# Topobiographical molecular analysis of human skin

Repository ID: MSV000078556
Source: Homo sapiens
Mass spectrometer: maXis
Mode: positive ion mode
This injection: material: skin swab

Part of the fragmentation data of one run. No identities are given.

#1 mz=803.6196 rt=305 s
mass_to_charge = { 168.109, 171.137, 185.073, 199.096, 237.241, 254.248, 255.251, 298.263, 302.183, 305.242, 310.195, 329.321, 330.328, 370.290, 373.308, 379.319, 427.230, 429.314, 430.233, 431.313, 432.318, 433.067, 433.195, 439.743, 441.217, 451.249, 473.164, 800.521 };
int = { 4.6, 4.3, 4.1, 3.9, 7.7, 100.0, 17.2, 3.9, 3.9, 5.6, 4.6, 4.8, 6.0, 4.6, 25.7, 4.3, 9.9, 4.1, 4.3, 28.6, 13.7, 4.1, 4.3, 4.3, 4.3, 7.2, 3.9, 4.6 };

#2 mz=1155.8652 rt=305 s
mass_to_charge = { 254.240, 300.151, 302.204, 310.207, 328.220, 347.091, 367.262, 368.269, 373.314, 374.310, 385.274, 386.279, 393.240, 399.253, 403.277, 411.255, 417.270, 429.267, 430.273, 530.309, 765.549, 767.524, 783.551, 784.554, 785.558, 789.574, 803.017, 1130.120 };
int = { 9.1, 7.7, 7.3, 14.6, 8.0, 7.3, 47.1, 12.4, 12.8, 7.7, 59.1, 16.8, 16.1, 10.2, 10.2, 34.3, 36.1, 27.7, 10.2, 20.4, 20.8, 8.4, 100.0, 56.9, 13.5, 9.9, 8.8, 9.5 };

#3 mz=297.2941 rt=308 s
mass_to_charge = { 97.071, 109.097, 111.092, 112.101, 125.106, 139.123, 141.103, 155.124, 183.150, 197.169, 223.209, 225.196, 237.033, 253.266, 254.264, 254.915, 257.248, 258.246, 268.262, 282.286, 297.291 };
int = { 4.2, 4.0, 3.4, 4.2, 4.0, 4.8, 4.2, 4.4, 4.4, 8.7, 4.6, 2.6, 3.8, 7.2, 3.8, 4.2, 7.0, 4.2, 7.0, 5.4, 100.0 };

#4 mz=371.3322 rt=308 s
mass_to_charge = { 120.066, 254.248, 255.252, 268.264, 269.267, 270.271 };
int = { 1.4, 45.9, 5.3, 100.0, 14.9, 2.4 };

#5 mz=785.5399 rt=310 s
mass_to_charge = { 95.087, 109.100, 117.053, 190.127, 193.204, 199.172, 200.062, 200.166, 211.200, 254.251, 268.264, 269.267, 322.713, 331.252, 340.932, 369.322, 371.327, 372.329, 373.303, 373.337, 393.307, 575.477, 618.855, 646.907, 666.193, 763.621, 764.756, 778.406 };
int = { 3.4, 2.9, 2.8, 3.5, 4.2, 2.8, 2.9, 2.8, 4.7, 4.4, 78.0, 22.6, 3.8, 3.8, 2.8, 3.5, 100.0, 21.0, 3.4, 8.9, 8.5, 2.9, 3.2, 3.1, 3.2, 3.8, 2.9, 3.9 };

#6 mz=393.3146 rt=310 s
mass_to_charge = { 126.052, 127.057, 142.018, 197.028, 262.114, 267.159, 268.264, 269.267, 270.267, 283.236, 290.243, 291.249, 308.233, 310.187, 329.236, 335.303, 336.309, 349.313, 381.285, 385.278, 387.306, 390.301, 390.806, 391.297, 391.793 };
int = { 17.3, 11.1, 6.1, 6.4, 8.8, 5.6, 100.0, 20.8, 5.3, 6.1, 30.1, 13.5, 5.8, 6.7, 7.0, 37.1, 13.5, 5.6, 5.0, 10.8, 5.6, 21.6, 40.1, 14.6, 5.3 };

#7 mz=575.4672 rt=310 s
mass_to_charge = { 84.926, 199.020, 199.168, 268.263, 269.267, 270.258, 323.218, 325.326, 364.247, 390.796, 390.824, 391.296, 392.291, 400.286, 409.275, 410.275, 427.283, 433.253, 440.262, 475.814, 512.336, 513.335, 517.335, 565.353, 567.345, 568.051, 572.342, 575.461 };
int = { 8.2, 8.2, 14.4, 64.6, 23.9, 8.2, 8.2, 8.6, 10.3, 18.1, 8.6, 8.6, 12.8, 9.5, 46.5, 15.2, 20.6, 8.6, 8.2, 9.9, 28.8, 8.6, 8.2, 13.2, 8.2, 10.7, 8.6, 100.0 };

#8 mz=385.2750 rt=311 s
mass_to_charge = { 98.977, 102.055, 116.070, 126.080, 139.085, 152.143, 155.081, 175.105, 185.093, 186.095, 203.103, 204.106, 236.125, 254.250, 258.138, 260.132, 275.134, 280.264, 325.685, 368.237, 385.270 };
int = { 1.3, 1.6, 3.8, 13.4, 1.2, 1.0, 4.5, 1.6, 100.0, 12.0, 33.7, 2.5, 1.1, 1.5, 1.0, 1.0, 1.1, 1.9, 1.1, 1.6, 3.6 };

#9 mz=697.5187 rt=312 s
mass_to_charge = { 85.027, 97.028, 99.044, 109.027, 115.039, 127.038, 133.086, 145.050, 146.053, 163.061, 164.066, 165.064, 177.112, 186.078, 199.174, 227.204, 277.107, 289.096, 290.092, 313.203, 325.114, 346.210, 349.256, 350.262, 352.274, 385.275, 525.280, 674.869 };
int = { 3.8, 8.7, 3.5, 5.5, 5.5, 24.7, 4.3, 88.2, 14.8, 100.0, 13.6, 5.0, 3.8, 3.0, 3.3, 3.1, 3.0, 3.0, 3.3, 3.3, 30.0, 3.1, 41.1, 9.0, 3.4, 5.2, 5.9, 3.1 };

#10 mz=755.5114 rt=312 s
mass_to_charge = { 113.105, 185.091, 186.093, 203.098, 207.073, 208.078, 220.987, 231.096, 254.256, 268.266, 278.211, 353.200, 371.318, 385.265, 404.234, 404.750, 407.250, 407.976, 408.257, 409.259, 410.252, 423.225, 561.984, 562.318, 581.368, 646.908, 752.963, 753.004 };
int = { 2.5, 9.0, 2.9, 3.2, 12.6, 2.6, 2.7, 3.1, 2.7, 4.0, 2.9, 2.6, 4.0, 3.3, 2.6, 2.6, 100.0, 2.7, 18.1, 6.2, 3.3, 3.7, 2.6, 2.7, 2.6, 2.7, 3.8, 2.6 };

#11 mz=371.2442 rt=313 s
mass_to_charge = { 254.248, 255.251, 268.264, 269.267, 270.270, 371.240 };
int = { 19.1, 2.4, 100.0, 16.7, 2.6, 8.5 };

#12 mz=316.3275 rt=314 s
mass_to_charge = { 105.037, 113.961, 135.004, 149.061, 203.931, 218.935, 226.019, 254.251, 268.261, 269.267, 270.267, 279.229, 281.135, 288.936, 289.156, 298.177, 298.280, 309.922, 313.324, 314.324 };
int = { 3.5, 4.6, 4.1, 13.9, 4.1, 4.3, 5.4, 9.8, 3.7, 45.2, 4.8, 4.3, 5.4, 4.8, 4.1, 4.1, 5.9, 4.1, 10.9, 100.0 };

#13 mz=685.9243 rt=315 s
mass_to_charge = { 91.050, 107.965, 146.094, 172.105, 198.998, 199.096, 199.168, 200.173, 201.175, 261.127, 337.104, 375.192, 416.266, 437.235, 523.823, 568.295, 586.012, 602.809, 638.314, 644.872, 674.934, 675.437, 677.406, 677.910, 683.439, 683.944, 684.145, 685.917 };
int = { 24.3, 22.5, 19.8, 23.4, 18.9, 18.0, 100.0, 26.1, 18.0, 24.3, 18.9, 18.9, 18.9, 27.9, 19.8, 18.9, 18.0, 18.0, 21.6, 19.8, 22.5, 19.8, 18.9, 33.3, 47.8, 78.4, 18.9, 97.3 };

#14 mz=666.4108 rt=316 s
mass_to_charge = { 133.089, 199.169, 200.172, 349.182, 416.262, 423.137, 471.031, 503.301, 522.250, 534.764, 551.340, 556.304, 570.475, 611.277, 620.602, 633.372, 635.324, 655.374, 655.394, 655.880, 656.449, 656.888, 663.378, 663.766, 663.900, 664.402, 664.619, 664.893 };
int = { 21.2, 100.0, 15.5, 18.7, 11.9, 11.9, 11.4, 13.0, 11.9, 12.4, 11.9, 13.5, 12.4, 11.4, 11.9, 11.9, 12.4, 31.6, 21.8, 14.0, 12.4, 12.4, 36.3, 13.0, 70.0, 54.9, 12.4, 45.6 };

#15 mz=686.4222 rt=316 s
mass_to_charge = { 99.046, 137.061, 137.142, 155.145, 195.119, 199.169, 221.144, 227.100, 273.896, 365.132, 371.232, 415.271, 529.288, 532.710, 613.343, 622.789, 666.907, 671.619, 674.925, 675.424, 677.413, 677.902, 678.416, 683.436, 683.944, 684.270, 684.448, 686.419 };
int = { 12.2, 9.8, 11.7, 12.2, 9.8, 100.0, 9.8, 10.7, 10.3, 9.8, 10.3, 14.0, 12.2, 9.8, 10.3, 11.7, 10.3, 10.3, 10.3, 19.2, 28.0, 15.4, 11.7, 67.3, 26.2, 13.5, 14.5, 81.8 };

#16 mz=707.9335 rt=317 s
mass_to_charge = { 155.147, 163.074, 177.105, 188.107, 199.171, 200.177, 244.200, 261.133, 437.229, 473.909, 478.782, 529.325, 547.347, 571.145, 594.630, 597.790, 632.781, 662.960, 666.430, 666.884, 685.394, 688.924, 696.941, 699.415, 699.937, 705.452, 705.955, 707.925 };
int = { 10.4, 10.9, 10.9, 11.4, 100.0, 18.3, 12.4, 10.9, 12.4, 12.9, 11.9, 10.4, 10.4, 11.9, 13.4, 10.9, 10.9, 10.9, 12.4, 11.9, 12.4, 11.4, 14.4, 12.4, 13.4, 95.6, 39.6, 63.9 };

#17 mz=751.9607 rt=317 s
mass_to_charge = { 199.170, 200.173, 283.179, 305.170, 309.170, 327.201, 393.308, 471.216, 481.282, 503.837, 525.297, 597.284, 619.810, 642.858, 691.800, 701.350, 710.406, 726.878, 740.980, 741.463, 743.444, 745.450, 748.079, 749.482, 749.864, 749.979, 750.365, 751.954 };
int = { 40.5, 13.2, 8.8, 6.3, 7.2, 7.2, 6.1, 6.1, 6.3, 6.3, 7.2, 6.6, 6.9, 6.6, 6.6, 6.6, 9.9, 6.6, 11.0, 6.3, 7.4, 6.9, 6.3, 27.8, 8.0, 23.4, 6.6, 100.0 };

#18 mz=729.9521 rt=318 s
mass_to_charge = { 95.085, 111.049, 114.114, 127.073, 175.093, 199.096, 199.170, 200.173, 214.079, 239.149, 261.226, 289.149, 364.232, 371.243, 456.818, 461.944, 481.259, 644.583, 687.748, 689.392, 693.375, 700.929, 719.932, 719.966, 721.427, 721.919, 727.462, 727.964 };
int = { 19.3, 16.3, 15.5, 15.5, 15.5, 25.2, 88.9, 36.3, 15.5, 26.7, 18.5, 16.3, 16.3, 16.3, 16.3, 16.3, 27.4, 20.0, 16.3, 15.5, 17.8, 16.3, 17.0, 18.5, 28.1, 28.1, 100.0, 45.9 };

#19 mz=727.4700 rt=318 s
mass_to_charge = { 129.055, 133.085, 139.077, 175.099, 199.170, 200.172, 225.117, 415.285, 437.231, 459.763, 481.256, 556.787, 569.365, 609.307, 619.315, 633.361, 655.700, 669.343, 679.058, 686.378, 691.319, 714.830, 715.025, 718.956, 719.969, 720.956, 724.393, 727.465 };
int = { 8.2, 9.5, 9.1, 9.1, 100.0, 16.9, 8.7, 8.2, 10.0, 9.1, 8.7, 10.0, 9.5, 12.1, 11.3, 8.2, 8.7, 11.3, 8.7, 9.5, 10.8, 8.2, 10.4, 22.5, 8.2, 8.2, 8.2, 68.0 };

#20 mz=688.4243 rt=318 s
mass_to_charge = { 111.042, 137.061, 177.112, 177.130, 199.170, 200.169, 202.104, 228.116, 243.126, 371.140, 375.197, 393.207, 485.881, 507.283, 541.132, 549.162, 641.861, 644.359, 644.912, 666.918, 669.477, 672.397, 677.901, 685.378, 685.917, 686.421, 686.852, 686.917 };
int = { 9.5, 8.7, 8.3, 9.5, 100.0, 13.8, 9.1, 9.5, 7.9, 7.9, 7.9, 13.8, 8.3, 8.7, 10.7, 7.9, 7.9, 13.4, 9.9, 11.9, 9.1, 10.3, 26.5, 27.3, 45.1, 46.6, 13.0, 28.9 };

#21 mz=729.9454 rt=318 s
mass_to_charge = { 111.042, 127.111, 133.086, 199.169, 200.099, 200.172, 201.178, 239.143, 265.135, 283.165, 331.169, 336.050, 439.125, 446.097, 555.278, 644.023, 680.365, 686.862, 695.922, 710.441, 718.946, 719.943, 725.420, 727.398, 727.465, 727.963, 728.106, 729.942 };
int = { 7.1, 7.5, 8.8, 62.6, 8.4, 19.2, 8.4, 7.8, 8.1, 7.5, 7.1, 7.5, 8.8, 7.1, 7.1, 8.1, 8.1, 7.8, 7.5, 12.7, 16.6, 7.1, 7.1, 7.8, 74.0, 31.8, 7.1, 100.0 };

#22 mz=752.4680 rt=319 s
mass_to_charge = { 139.077, 155.145, 199.170, 200.171, 227.204, 243.120, 283.172, 415.274, 437.238, 504.323, 550.491, 570.326, 675.385, 692.627, 705.146, 710.397, 710.914, 735.821, 740.979, 741.482, 742.475, 743.956, 744.430, 749.477, 749.986, 750.481, 750.920, 752.459 };
int = { 18.0, 13.2, 100.0, 19.0, 13.2, 13.2, 11.6, 13.2, 15.9, 12.7, 13.8, 13.2, 12.2, 11.6, 11.6, 14.8, 17.5, 13.8, 12.2, 12.2, 13.8, 15.3, 18.5, 52.9, 31.7, 46.6, 15.9, 86.8 };

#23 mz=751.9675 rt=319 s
mass_to_charge = { 111.043, 133.084, 199.169, 221.070, 221.140, 257.139, 335.296, 359.380, 439.166, 481.259, 549.362, 553.780, 595.323, 616.982, 617.387, 642.697, 644.851, 687.024, 707.360, 711.443, 716.984, 740.950, 741.478, 742.370, 743.461, 749.393, 749.477, 749.972 };
int = { 16.2, 20.8, 100.0, 8.1, 19.2, 9.6, 8.1, 10.0, 8.5, 11.9, 8.8, 8.1, 8.5, 10.0, 8.5, 9.2, 9.2, 8.5, 9.2, 11.2, 10.4, 14.2, 8.5, 8.5, 14.6, 8.8, 68.8, 82.7 };

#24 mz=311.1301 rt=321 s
mass_to_charge = { 142.938, 268.262, 269.271, 271.263, 282.275, 293.203, 309.124, 311.127 };
int = { 33.8, 100.0, 14.2, 9.3, 10.8, 9.3, 11.8, 77.4 };

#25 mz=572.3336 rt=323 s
mass_to_charge = { 115.071, 117.070, 120.956, 121.958, 122.957, 133.084, 141.117, 155.071, 177.111, 199.169, 289.143, 290.148, 290.180, 291.145, 307.151, 311.123, 441.774, 482.949, 492.291, 502.971, 569.985 };
int = { 5.3, 5.1, 21.3, 5.1, 6.0, 4.8, 4.6, 5.6, 4.8, 9.4, 100.0, 22.9, 4.8, 7.2, 10.6, 8.0, 5.6, 6.0, 4.6, 5.3, 6.3 };

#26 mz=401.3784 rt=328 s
mass_to_charge = { 113.962, 127.040, 193.916, 211.197, 211.930, 213.925, 226.216, 270.239, 282.138, 296.295, 297.295, 300.159, 305.117, 339.100, 358.103, 364.129, 401.374 };
int = { 4.0, 7.1, 6.5, 6.2, 6.2, 5.9, 9.3, 24.3, 6.2, 27.1, 8.8, 4.5, 5.9, 5.4, 6.2, 3.7, 100.0 };

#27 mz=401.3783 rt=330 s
mass_to_charge = { 113.964, 142.084, 193.922, 211.930, 227.237, 229.944, 251.981, 259.131, 270.243, 271.242, 284.231, 296.292, 297.305, 300.154, 339.107, 339.938, 341.130, 358.318, 364.148, 373.099, 379.133, 382.163, 398.133, 399.131, 399.284, 401.374 };
int = { 8.2, 6.8, 6.8, 18.6, 9.0, 8.2, 7.5, 6.5, 25.4, 11.5, 5.0, 22.2, 6.5, 7.5, 6.8, 6.8, 12.2, 6.8, 5.4, 8.2, 6.8, 7.9, 8.2, 9.0, 6.8, 100.0 };

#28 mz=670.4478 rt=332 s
mass_to_charge = { 125.058, 137.130, 154.931, 172.948, 177.117, 181.030, 199.170, 200.173, 208.852, 227.197, 261.131, 262.136, 283.176, 287.157, 380.125, 398.113, 400.967, 473.290, 547.323, 565.299, 586.359, 588.296, 593.234, 617.851, 653.406, 654.422, 655.407, 670.439 };
int = { 6.9, 7.2, 6.9, 6.9, 7.2, 6.9, 100.0, 16.4, 6.6, 7.6, 8.6, 6.6, 6.2, 7.9, 6.6, 13.2, 7.6, 6.9, 6.6, 9.5, 7.2, 7.2, 9.9, 6.6, 28.6, 9.2, 11.8, 63.5 };

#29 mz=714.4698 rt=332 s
mass_to_charge = { 99.043, 133.085, 155.068, 177.109, 178.121, 199.169, 200.173, 227.197, 228.203, 261.128, 288.912, 305.152, 311.128, 392.146, 429.195, 430.151, 437.237, 449.800, 593.247, 631.366, 674.109, 679.421, 697.439, 698.439, 707.444, 712.642, 714.464 };
int = { 8.6, 14.3, 8.6, 7.3, 8.6, 68.6, 26.1, 15.9, 15.1, 7.8, 7.8, 7.8, 8.2, 7.8, 8.2, 8.2, 13.9, 7.8, 7.3, 8.2, 8.2, 8.6, 56.3, 7.8, 10.6, 5.7, 100.0 };

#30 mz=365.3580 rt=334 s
mass_to_charge = { 95.088, 98.985, 108.056, 145.098, 154.929, 173.058, 190.961, 195.119, 199.170, 200.180, 243.095, 264.229, 289.115, 320.298, 321.301, 322.302, 323.121, 324.667, 325.054, 328.050, 341.129 };
int = { 21.7, 52.7, 15.5, 17.8, 15.5, 16.3, 17.8, 16.3, 26.4, 20.9, 17.1, 23.3, 20.9, 100.0, 38.8, 43.4, 17.1, 17.8, 19.4, 14.7, 14.0 };
